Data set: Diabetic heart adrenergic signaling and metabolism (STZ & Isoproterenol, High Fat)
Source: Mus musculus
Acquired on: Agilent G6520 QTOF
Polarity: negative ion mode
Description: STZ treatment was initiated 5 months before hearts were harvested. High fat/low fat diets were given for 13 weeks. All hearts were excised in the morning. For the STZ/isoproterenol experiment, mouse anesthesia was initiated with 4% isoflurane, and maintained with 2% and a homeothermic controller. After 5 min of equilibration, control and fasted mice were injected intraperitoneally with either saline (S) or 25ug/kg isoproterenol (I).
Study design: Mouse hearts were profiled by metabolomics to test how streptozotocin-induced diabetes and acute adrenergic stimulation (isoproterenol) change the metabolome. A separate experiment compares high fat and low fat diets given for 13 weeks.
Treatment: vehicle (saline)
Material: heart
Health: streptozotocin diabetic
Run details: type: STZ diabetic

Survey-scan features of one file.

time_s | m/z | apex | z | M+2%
1123 | 116.951 | 1.1e3 | - | -
1123 | 635.106 | 1.0e3 | - | -
1124 | 218.060 | 3.5e3 | - | -
1125 | 322.035 | 1.3e3 | - | -
1125 | 489.262 | 1.1e3 | - | -
1125 | 408.270 | 9.3e2 | - | -
1126 | 449.277 | 1.2e3 | - | -
1126 | 176.038 | 1.1e3 | - | -
1127 | 203.059 | 2.0e3 | - | -
1127 | 256.228 | 1.2e3 | - | -
1128 | 88.037 | 1.2e3 | - | -
1129 | 114.014 | 1.2e3 | - | -
1129 | 325.012 | 8.4e2 | - | -
1130 | 644.011 | 1.7e3 | 1 | -
1131 | 628.039 | 3.7e3 | - | -
1131 | 629.113 | 2.5e3 | 1 | -
1131 | 200.049 | 8.8e2 | - | -
1132 | 161.040 | 2.2e3 | - | -
1134 | 82.063 | 3.6e3 | - | -
1134 | 145.046 | 2.1e3 | - | -
1135 | 126.051 | 2.0e3 | - | -
1135 | 328.972 | 1.9e3 | - | -
1135 | 177.034 | 1.8e3 | - | -
1135 | 463.262 | 8.7e2 | - | -
1136 | 173.075 | 1.7e3 | - | -
1136 | 250.996 | 1.6e3 | - | -
1136 | 536.053 | 1.4e3 | - | -
1136 | 103.035 | 1.2e3 | - | -
1136 | 148.031 | 9.7e2 | - | -
1136 | 226.007 | 8.8e2 | - | -
1138 | 312.076 | 9.9e2 | - | -
1139 | 125.092 | 8.3e2 | - | -
1140 | 316.956 | 1.0e3 | - | -
1141 | 237.982 | 1.6e3 | - | -
1142 | 157.006 | 1.3e3 | - | -
1142 | 238.981 | 1.1e3 | - | -
1142 | 565.033 | 9.5e2 | - | -
1143 | 308.982 | 4.8e3 | 1 | 16
1143 | 349.012 | 3.1e3 | 1 | -
1143 | 158.009 | 8.0e2 | - | -
1144 | 235.984 | 3.4e3 | - | -
1144 | 154.988 | 2.9e3 | - | -
1144 | 159.005 | 2.6e3 | - | -
1144 | 278.027 | 2.4e3 | - | -
1144 | 313.960 | 2.3e3 | - | -
1144 | 74.021 | 1.6e3 | - | -
1144 | 170.964 | 1.5e3 | - | -
1144 | 315.957 | 1.4e3 | - | -
1144 | 138.981 | 1.3e3 | - | -
1144 | 72.990 | 9.4e2 | - | -
1144 | 535.020 | 8.9e2 | - | -
1145 | 386.960 | 1.3e3 | - | -
1145 | 542.055 | 1.3e3 | - | -
1145 | 240.994 | 1.2e3 | - | -
1145 | 201.106 | 1.0e3 | - | -
1145 | 87.005 | 8.1e2 | - | -
1146 | 275.213 | 1.0e3 | - | -
1147 | 136.025 | 1.2e3 | - | -
1147 | 215.120 | 8.6e2 | - | -
1149 | 392.932 | 1.4e3 | - | -
1153 | 395.077 | 3.5e3 | 1 | -
1154 | 582.047 | 4.4e3 | - | -
1154 | 598.019 | 2.2e3 | 1 | -
1154 | 288.900 | 1.7e3 | - | -
1154 | 280.228 | 1.6e3 | - | -
1154 | 292.885 | 1.3e3 | - | -
1154 | 568.049 | 9.9e2 | - | -
1155 | 208.927 | 2.2e3 | - | -
1155 | 210.924 | 1.3e3 | - | -
1155 | 328.972 | 1.2e3 | - | -
1155 | 250.993 | 1.1e3 | - | -
1155 | 275.085 | 1.0e3 | - | -
1156 | 338.057 | 3.5e3 | 1 | -
1156 | 392.103 | 8.9e2 | - | -
1157 | 261.030 | 1.7e3 | - | -
1157 | 146.039 | 1.6e3 | - | -
1157 | 313.964 | 1.4e3 | - | -
1157 | 302.937 | 1.3e3 | - | -
1158 | 316.965 | 8.8e2 | - | -
1159 | 286.960 | 4.5e3 | - | -
1159 | 78.956 | 4.0e3 | - | -
1159 | 332.975 | 1.9e3 | - | -
1159 | 348.934 | 1.9e3 | - | -
1159 | 160.956 | 1.3e3 | - | -
1159 | 309.092 | 1.1e3 | - | -
1159 | 540.909 | 8.8e2 | - | -
1160 | 480.999 | 3.9e3 | - | -
1160 | 444.922 | 3.1e3 | 1 | -
1160 | 392.940 | 2.5e3 | 1 | -
1160 | 482.967 | 2.5e3 | 1 | -
1160 | 410.953 | 1.9e3 | - | -
1160 | 174.948 | 1.6e3 | - | -
1160 | 496.972 | 1.6e3 | - | -
1160 | 618.071 | 1.2e3 | - | -
1161 | 288.953 | 1.9e3 | - | -
1161 | 461.264 | 1.3e3 | - | -
1161 | 536.083 | 1.1e3 | - | -
1161 | 311.004 | 1.1e3 | - | -
1161 | 429.011 | 1.0e3 | - | -
1161 | 518.978 | 1.0e3 | - | -
